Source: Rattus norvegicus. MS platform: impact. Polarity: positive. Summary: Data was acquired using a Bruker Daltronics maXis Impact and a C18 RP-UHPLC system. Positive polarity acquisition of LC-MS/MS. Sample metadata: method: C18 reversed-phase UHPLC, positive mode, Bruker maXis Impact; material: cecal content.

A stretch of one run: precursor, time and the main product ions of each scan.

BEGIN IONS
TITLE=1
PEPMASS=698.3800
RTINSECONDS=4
157.0605 100
158.0640 7
194.0451 9
227.1390 24
228.1443 5
319.1172 7
368.1836 5
369.0738 9
377.1892 9
377.6942 8
421.1415 6
439.1500 22
440.1485 6
457.1614 26
458.1704 6
509.2298 20
527.2380 42
528.2415 11
END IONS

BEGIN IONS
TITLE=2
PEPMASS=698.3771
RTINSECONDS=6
157.0609 100
158.0636 7
194.0452 10
227.1399 42
319.1188 12
342.1466 7
377.1908 19
387.0775 6
414.1557 7
439.1497 24
440.1493 7
457.1603 33
458.1648 6
509.2295 34
510.2288 8
527.2391 50
528.2429 14
622.0324 6
END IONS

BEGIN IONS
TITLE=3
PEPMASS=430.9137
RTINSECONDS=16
90.9771 91
98.9198 10
106.9493 6
134.0181 6
158.9638 100
160.0335 7
164.0280 7
169.9858 64
178.9463 6
185.9603 5
191.0748 7
214.0082 22
226.9518 59
229.9787 18
267.0459 6
297.9672 5
361.0016 6
365.1060 17
END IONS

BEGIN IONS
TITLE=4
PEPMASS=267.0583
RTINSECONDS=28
83.0575 4
84.0804 14
93.0455 5
97.0288 4
110.0713 65
111.0729 5
129.1018 9
136.0768 5
137.0448 100
148.9896 5
156.0765 6
157.0590 8
175.1185 5
END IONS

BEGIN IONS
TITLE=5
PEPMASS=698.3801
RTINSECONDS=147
157.0606 100
158.0635 14
227.1366 40
245.1483 9
342.1450 8
368.1852 8
369.0761 13
377.1897 8
377.6921 9
387.0847 7
414.1537 8
421.1354 8
439.1485 26
440.1520 9
457.1574 19
509.2343 25
527.2384 36
528.2438 15
END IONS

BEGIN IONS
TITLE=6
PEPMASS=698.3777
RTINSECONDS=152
157.0600 100
158.0637 15
194.0419 11
203.0511 9
227.1370 49
228.1411 8
342.1541 12
369.0728 13
377.1871 16
377.6929 7
439.1504 28
457.1575 25
458.1593 8
509.2247 22
510.2257 11
527.2371 57
528.2380 9
622.0294 11
END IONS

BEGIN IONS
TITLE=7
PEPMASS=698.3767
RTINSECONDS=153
157.0605 100
194.0457 15
227.1399 51
228.1421 7
249.0372 6
319.1117 5
342.1531 8
369.0722 16
377.1900 19
439.1494 28
440.1553 6
457.1624 28
458.1612 8
491.2142 7
509.2273 21
527.2388 33
528.2408 12
622.0291 7
END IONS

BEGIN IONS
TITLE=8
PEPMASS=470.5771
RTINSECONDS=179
97.0279 7
110.0686 5
112.0506 44
136.0609 100
137.0455 5
137.0645 7
157.0600 6
162.0670 18
190.0594 5
208.0758 6
260.0392 5
288.0382 19
306.0484 21
307.0421 6
348.0656 6
386.0176 12
END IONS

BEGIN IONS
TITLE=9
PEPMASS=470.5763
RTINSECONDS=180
84.0824 7
97.0287 8
110.0714 8
112.0509 56
129.1009 11
136.0612 100
137.0633 12
157.0592 5
190.0620 5
288.0342 7
306.0493 15
348.0661 9
386.0164 6
END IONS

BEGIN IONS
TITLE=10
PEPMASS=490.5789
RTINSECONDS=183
97.0287 4
112.0493 22
129.1031 5
135.0316 7
136.0617 76
152.0560 100
153.0390 6
153.0594 7
157.0607 10
162.0666 10
176.9932 15
190.0605 11
288.0381 24
306.0469 29
330.0616 6
368.0057 7
386.0167 17
END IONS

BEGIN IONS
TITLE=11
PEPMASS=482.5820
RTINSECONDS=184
97.0282 6
112.0502 12
136.0609 100
137.0636 6
152.0562 5
162.0662 10
178.0615 6
288.0371 18
306.0467 9
312.0510 5
330.0580 7
368.0038 6
386.0160 7
END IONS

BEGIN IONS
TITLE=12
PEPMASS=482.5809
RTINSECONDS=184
110.0714 5
112.0500 17
136.0614 100
137.0634 7
152.0571 7
162.0664 10
176.9930 5
178.0602 4
190.0630 7
288.0378 10
306.0466 12
330.0588 6
368.0058 4
386.0148 7
END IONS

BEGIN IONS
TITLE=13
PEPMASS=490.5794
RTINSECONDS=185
102.0562 4
112.0509 23
129.1032 10
135.0317 6
136.0613 71
137.0631 5
147.0736 4
152.0563 100
153.0545 8
162.0682 6
173.1297 5
176.9958 7
187.0680 5
190.0621 6
288.0383 31
306.0474 17
348.0682 4
386.0123 16
END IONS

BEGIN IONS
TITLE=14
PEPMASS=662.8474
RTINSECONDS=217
110.0705 8
129.1019 6
147.1130 6
166.0597 6
167.0909 5
197.1032 18
208.0709 14
225.0981 100
226.0998 11
246.1814 6
313.1508 5
338.1828 17
339.1857 5
441.2105 8
453.2089 20
552.2790 9
639.3110 8
662.8491 43
END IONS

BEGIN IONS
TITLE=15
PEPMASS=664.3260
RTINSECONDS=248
128.1072 5
129.1020 23
136.0754 6
173.1283 100
174.1314 9
201.1233 22
226.1549 33
245.0765 13
277.1177 7
316.1503 11
328.1140 14
346.1243 15
355.1979 13
423.2238 10
491.1771 5
520.2766 47
521.2800 14
619.3454 6
END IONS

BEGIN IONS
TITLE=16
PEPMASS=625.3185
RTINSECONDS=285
477.9886 4
540.0049 11
622.0294 100
623.0323 25
END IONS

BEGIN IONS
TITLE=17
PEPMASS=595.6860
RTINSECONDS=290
343.1658 48
344.1727 100
345.1765 23
468.2500 26
469.2560 21
470.2609 7
593.3338 43
END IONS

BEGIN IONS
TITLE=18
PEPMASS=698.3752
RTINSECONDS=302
157.0606 100
158.0634 7
194.0450 9
227.1390 35
319.1181 7
342.1511 8
368.1855 6
369.0720 9
377.1899 19
377.6915 8
439.1505 35
440.1534 7
457.1609 32
458.1642 7
509.2292 25
510.2315 7
527.2390 42
528.2429 11
END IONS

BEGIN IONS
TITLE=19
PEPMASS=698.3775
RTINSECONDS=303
157.0606 100
158.0635 7
194.0450 9
227.1388 39
319.1180 6
342.1505 8
368.1848 5
369.0729 9
377.1905 17
377.6920 8
439.1507 35
440.1534 8
457.1609 32
458.1659 7
509.2289 25
510.2319 7
527.2393 44
528.2420 13
END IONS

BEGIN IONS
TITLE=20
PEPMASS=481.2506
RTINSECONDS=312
146.0341 34
157.0607 100
206.0826 25
215.0864 40
229.0861 24
231.0266 14
232.1202 21
238.0890 31
249.0407 41
250.1317 40
273.1293 14
293.1370 19
318.0962 14
370.1670 21
371.2579 27
388.1766 74
389.1783 19
389.2687 19
END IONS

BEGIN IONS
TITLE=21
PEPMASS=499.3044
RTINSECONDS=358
95.0848 6
123.1165 6
199.1163 7
335.2370 7
481.2945 19
482.2996 6
497.2805 6
497.3260 21
499.3040 100
END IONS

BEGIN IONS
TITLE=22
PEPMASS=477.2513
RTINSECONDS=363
413.2363 9
431.2476 36
432.2508 10
449.2577 100
450.2618 29
END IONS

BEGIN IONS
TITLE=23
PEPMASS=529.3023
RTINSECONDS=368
180.1014 23
303.1698 6
334.1398 13
335.1435 5
404.2189 100
405.2209 25
406.2236 5
END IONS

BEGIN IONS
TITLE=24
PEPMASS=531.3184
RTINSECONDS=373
140.0687 4
180.1017 100
181.1042 13
404.2188 15
405.2209 6
529.3500 5
END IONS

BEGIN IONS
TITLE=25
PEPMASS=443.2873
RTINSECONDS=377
109.1015 9
121.1010 6
133.1026 8
135.1170 6
145.0994 6
147.1152 6
163.1489 7
171.1191 5
173.1326 5
175.1499 7
177.1623 5
189.1645 8
199.1492 5
213.1664 6
235.1029 7
423.3290 5
441.2621 6
443.2877 100
END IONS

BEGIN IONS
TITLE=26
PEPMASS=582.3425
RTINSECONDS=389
146.0597 100
147.0635 10
157.0601 7
162.0526 8
174.0541 39
175.0556 6
192.0643 53
208.0601 10
213.1644 5
337.2537 5
355.2661 11
356.2654 4
357.1961 4
467.1507 9
558.0112 7
561.3046 8
END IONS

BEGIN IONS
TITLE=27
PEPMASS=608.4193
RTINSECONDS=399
247.1677 5
357.2782 100
358.2825 27
413.2303 4
431.2459 16
432.2505 6
447.2423 13
449.2582 38
450.2623 11
467.2677 19
468.2657 6
END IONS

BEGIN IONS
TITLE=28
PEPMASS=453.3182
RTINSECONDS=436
98.9834 10
115.0361 15
155.0107 22
157.0619 4
228.0472 20
229.0488 6
355.2132 4
369.1649 3
371.2125 5
453.3182 100
END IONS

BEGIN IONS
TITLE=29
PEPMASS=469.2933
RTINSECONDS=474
98.9840 26
155.0102 100
156.0140 9
173.0188 12
244.0417 6
294.3154 25
295.3167 8
312.3261 7
467.3118 5
467.3527 14
END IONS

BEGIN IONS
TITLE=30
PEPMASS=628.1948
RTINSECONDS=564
73.0477 9
223.0630 64
224.0628 13
225.0433 26
281.0504 11
285.0095 42
286.0107 11
297.0825 9
299.0617 64
300.0623 17
355.0693 100
356.0700 36
357.0667 20
359.0288 26
360.0291 9
371.1014 23
372.1022 9
429.0881 8
END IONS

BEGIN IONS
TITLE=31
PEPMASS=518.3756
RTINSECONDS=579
249.0701 7
305.1315 24
361.1943 100
362.1954 35
417.2547 61
418.2572 23
451.3779 5
473.3184 32
474.3217 11
515.3569 5
516.3601 5
END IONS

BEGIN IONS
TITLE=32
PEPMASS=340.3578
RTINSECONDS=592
88.0764 17
340.3581 100
END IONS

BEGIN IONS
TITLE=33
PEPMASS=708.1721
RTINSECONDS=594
223.0638 30
224.0627 13
225.0420 25
287.0089 19
299.0651 28
300.0608 30
301.0624 21
302.0593 13
355.0698 39
356.0695 45
357.0663 60
358.0669 51
360.0254 20
361.0251 21
373.0957 22
706.1520 23
706.4798 27
708.1721 100
END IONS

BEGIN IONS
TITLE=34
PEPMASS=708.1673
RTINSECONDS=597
223.0634 23
224.0614 18
285.0110 22
299.0632 17
300.0624 24
301.0581 30
355.0699 18
356.0761 17
357.0677 53
358.0702 31
359.0293 20
359.0637 21
361.0193 28
371.0983 17
431.0883 15
706.1544 37
706.4858 24
708.1739 100
END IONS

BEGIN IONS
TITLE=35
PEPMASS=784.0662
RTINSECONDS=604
117.0881 61
157.1240 43
175.1339 100
186.1235 46
389.2528 96
447.2908 57
505.3378 59
506.3404 35
564.3834 29
621.4119 58
622.4251 33
679.4651 30
680.4687 43
780.8470 32
781.1791 54
781.5199 33
781.8558 43
782.5097 29
END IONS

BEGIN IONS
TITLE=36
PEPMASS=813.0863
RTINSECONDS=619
117.0907 84
157.1198 59
175.1330 100
186.1261 79
233.1699 80
313.2037 55
371.2498 56
389.2577 65
447.2912 99
505.3396 61
563.3752 60
621.4147 63
679.4739 76
680.4641 52
756.1702 96
756.5148 99
756.8394 100
809.8525 54
END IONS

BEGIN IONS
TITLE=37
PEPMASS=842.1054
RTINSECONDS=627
115.0752 32
117.0905 100
157.1039 37
175.1322 94
186.1242 33
233.1773 22
244.1677 20
389.2499 45
447.2899 45
448.2984 28
505.3384 60
563.3788 50
621.4177 29
679.4573 59
680.4663 25
737.4988 29
790.5219 28
795.5357 25
END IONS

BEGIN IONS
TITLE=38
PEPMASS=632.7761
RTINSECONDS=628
99.0797 41
117.0907 66
175.1317 51
255.1577 38
301.0674 32
313.1985 33
357.0695 50
389.2516 39
433.2913 46
447.2925 100
475.2970 36
505.3434 56
521.3359 38
563.3772 54
579.3906 32
621.4153 52
END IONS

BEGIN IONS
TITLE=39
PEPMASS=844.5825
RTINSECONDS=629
117.0896 13
157.1225 5
175.1324 4
186.1239 12
233.1742 5
389.2506 6
447.2918 13
505.3387 8
506.3400 4
563.3741 9
621.4182 5
679.4554 8
737.5011 7
738.5172 5
790.5345 9
795.5440 5
842.6067 5
844.5848 100
END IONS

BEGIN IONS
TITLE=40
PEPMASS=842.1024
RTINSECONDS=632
99.0821 31
117.0900 65
157.1033 48
175.1316 96
186.1250 65
313.2028 28
389.2500 76
447.2927 100
505.3286 97
563.3760 46
564.3904 31
621.4193 51
679.4652 56
680.4572 33
785.5342 28
790.5163 59
END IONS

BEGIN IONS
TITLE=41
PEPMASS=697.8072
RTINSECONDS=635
99.0799 6
117.0924 6
133.0845 7
157.1246 7
173.0996 9
175.1326 5
186.1249 8
190.9013 19
299.0636 6
355.0647 5
396.2450 7
403.2496 6
447.2871 7
505.3324 20
512.8276 7
563.3765 10
679.4589 6
697.8024 100
END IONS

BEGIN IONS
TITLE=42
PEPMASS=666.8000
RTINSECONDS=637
117.0922 62
177.1125 41
215.1659 42
233.1758 36
284.8118 50
317.1896 44
331.2102 42
333.1878 41
389.2527 76
395.2521 60
405.2480 48
447.2890 100
448.2980 36
505.3348 83
563.3658 36
621.4153 71
623.3977 41
663.4383 92
END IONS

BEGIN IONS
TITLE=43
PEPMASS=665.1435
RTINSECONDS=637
87.0417 45
133.0870 40
175.1308 73
284.8173 50
313.1998 48
381.2363 52
389.2519 38
410.2613 51
447.2967 57
453.8088 36
468.3006 55
505.3297 42
563.3772 49
565.3663 40
621.4182 58
662.4659 37
663.1014 48
663.4357 100
END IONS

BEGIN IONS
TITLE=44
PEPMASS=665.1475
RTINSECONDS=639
99.0787 28
117.0910 100
133.0862 45
175.1338 42
186.1205 38
331.2043 38
359.2209 34
389.2484 33
391.2298 51
439.2677 40
447.2908 81
449.2678 51
505.3308 67
621.4114 41
623.4065 33
661.9542 32
663.1149 52
663.4422 83
END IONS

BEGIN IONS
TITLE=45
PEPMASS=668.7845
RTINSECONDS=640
87.0442 7
99.0809 7
117.0910 10
175.1278 9
177.1107 7
284.8155 11
380.2408 8
381.2382 7
389.2457 10
410.2621 8
447.2872 14
449.2680 9
467.3108 13
497.3116 8
505.3344 15
563.3737 7
621.4220 14
668.7859 100
END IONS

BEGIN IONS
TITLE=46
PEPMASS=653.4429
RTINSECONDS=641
99.0812 6
117.0915 12
172.1091 4
175.1318 4
388.2474 5
389.2514 4
409.2695 4
417.2599 5
438.2827 4
447.2937 7
463.2951 4
475.3023 4
505.3333 4
521.3303 5
563.3743 7
607.4141 4
621.4048 5
653.4429 100
END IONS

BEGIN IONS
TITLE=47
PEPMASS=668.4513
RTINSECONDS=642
117.0919 19
157.1219 10
190.9041 8
284.8128 10
352.2159 8
380.2462 8
389.2498 12
410.2565 9
438.2861 8
438.7810 8
447.2917 8
497.3175 8
563.3746 8
668.4473 100
END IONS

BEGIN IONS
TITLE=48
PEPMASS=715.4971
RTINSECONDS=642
108.0873 20
117.0916 30
133.0881 30
157.1220 25
175.1300 49
233.1749 23
237.0786 49
355.0683 58
359.0310 34
366.2275 23
405.2472 31
417.2609 26
431.2643 21
447.2874 25
505.3260 20
712.1393 30
712.4794 100
712.8146 22
END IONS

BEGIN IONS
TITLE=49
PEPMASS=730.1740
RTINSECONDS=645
99.0819 25
115.0696 25
117.0920 60
133.0867 26
157.1200 23
190.8974 27
197.1138 26
409.2606 26
421.2357 23
447.2882 57
505.3250 36
563.3784 32
581.3361 34
699.4539 27
726.4941 100
727.1569 26
727.9683 38
728.4786 32
END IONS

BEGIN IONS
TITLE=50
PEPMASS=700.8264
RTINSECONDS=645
99.0820 31
117.0902 63
175.1325 56
223.0622 29
285.0090 37
355.0706 100
356.0760 27
359.0315 44
371.1046 45
389.2520 27
446.2877 36
461.2889 34
471.3394 35
489.3324 28
697.4672 42
698.1463 29
698.4511 54
698.9896 36
END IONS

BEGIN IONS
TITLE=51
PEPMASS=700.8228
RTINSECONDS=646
115.0760 51
117.0883 100
175.1313 70
233.1759 58
299.0681 50
355.0740 73
359.0287 46
371.1013 48
395.2489 45
402.2639 44
419.2622 48
431.2833 42
490.3224 42
505.3321 69
563.3713 57
621.4266 48
697.4689 65
698.4744 62
END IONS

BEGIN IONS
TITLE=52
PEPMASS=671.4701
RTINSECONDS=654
117.0921 100
133.0857 50
233.1757 48
313.1991 46
388.2487 54
389.2521 63
405.2420 68
409.2742 45
446.2906 42
447.2975 94
468.3084 35
505.3354 46
521.3245 55
563.3752 55
621.4109 64
637.4102 39
668.4589 56
669.4323 52
END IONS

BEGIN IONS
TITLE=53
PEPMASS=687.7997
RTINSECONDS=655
87.0433 4
117.0898 7
133.0844 7
175.1356 4
190.9009 21
333.1893 4
381.2403 4
389.2516 8
439.2805 8
468.3012 5
468.8011 5
497.3227 5
563.3776 5
621.4255 5
623.3968 5
679.4717 5
681.4505 4
687.7988 100
END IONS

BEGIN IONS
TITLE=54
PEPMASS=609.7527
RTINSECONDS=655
107.9651 4
117.0886 4
175.1331 4
282.2750 8
310.3111 5
311.3162 3
327.3364 5
351.2226 5
371.2379 4
380.2473 3
389.2507 5
409.2637 3
438.2879 8
447.2928 9
505.3327 6
563.3794 4
565.5680 6
609.7498 100
END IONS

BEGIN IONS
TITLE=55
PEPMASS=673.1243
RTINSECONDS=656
87.0445 5
117.0906 8
175.1321 6
347.2078 5
388.2449 4
409.2658 4
417.2676 4
438.2890 4
446.2866 5
447.2939 8
463.2794 5
475.3092 5
505.3344 7
521.3322 4
563.3857 4
621.4178 4
669.9307 4
673.1219 100
END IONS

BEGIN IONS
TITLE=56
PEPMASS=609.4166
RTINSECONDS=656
107.9669 7
186.1266 4
233.1757 4
282.2795 7
310.3145 8
327.3419 3
331.1992 3
389.2540 7
409.2669 3
438.2837 4
447.2939 5
467.3101 3
496.3263 4
505.3320 6
563.3846 4
564.3774 3
566.5705 4
609.4142 100
END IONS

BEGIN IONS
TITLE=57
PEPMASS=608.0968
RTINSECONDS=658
107.9655 36
117.0893 70
175.1325 44
190.9016 55
233.1771 43
282.2773 43
310.3096 78
313.1959 37
327.3389 49
380.2497 45
389.2482 100
409.2660 43
447.2950 64
467.3112 39
496.3348 46
505.3368 86
563.3796 66
565.5646 48
END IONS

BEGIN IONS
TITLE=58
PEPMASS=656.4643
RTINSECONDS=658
117.0917 77
175.1333 80
361.2191 45
371.2467 46
380.7473 48
389.2471 93
408.2628 47
419.2603 100
438.2825 59
447.2950 81
448.2991 43
453.3043 57
467.3079 45
477.3029 50
505.3359 100
535.3500 56
563.3771 55
651.4268 61
END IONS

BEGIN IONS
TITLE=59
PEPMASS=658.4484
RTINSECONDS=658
117.0903 6
147.1001 4
175.1335 7
313.2002 4
366.2320 4
375.2309 3
389.2591 4
395.2499 3
419.2592 5
424.2705 7
429.2769 4
447.2950 5
482.3152 4
505.3313 5
593.3858 5
621.4204 6
651.4221 4
658.4476 100
END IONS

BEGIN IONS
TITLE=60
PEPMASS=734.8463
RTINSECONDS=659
87.0437 42
89.0629 34
115.0736 42
117.0904 100
133.0861 41
157.1225 37
175.1299 84
177.1102 74
190.9024 38
215.1448 35
233.1705 52
380.2458 41
447.2843 47
482.3098 35
595.3701 53
637.4148 36
679.4604 48
725.4620 34
END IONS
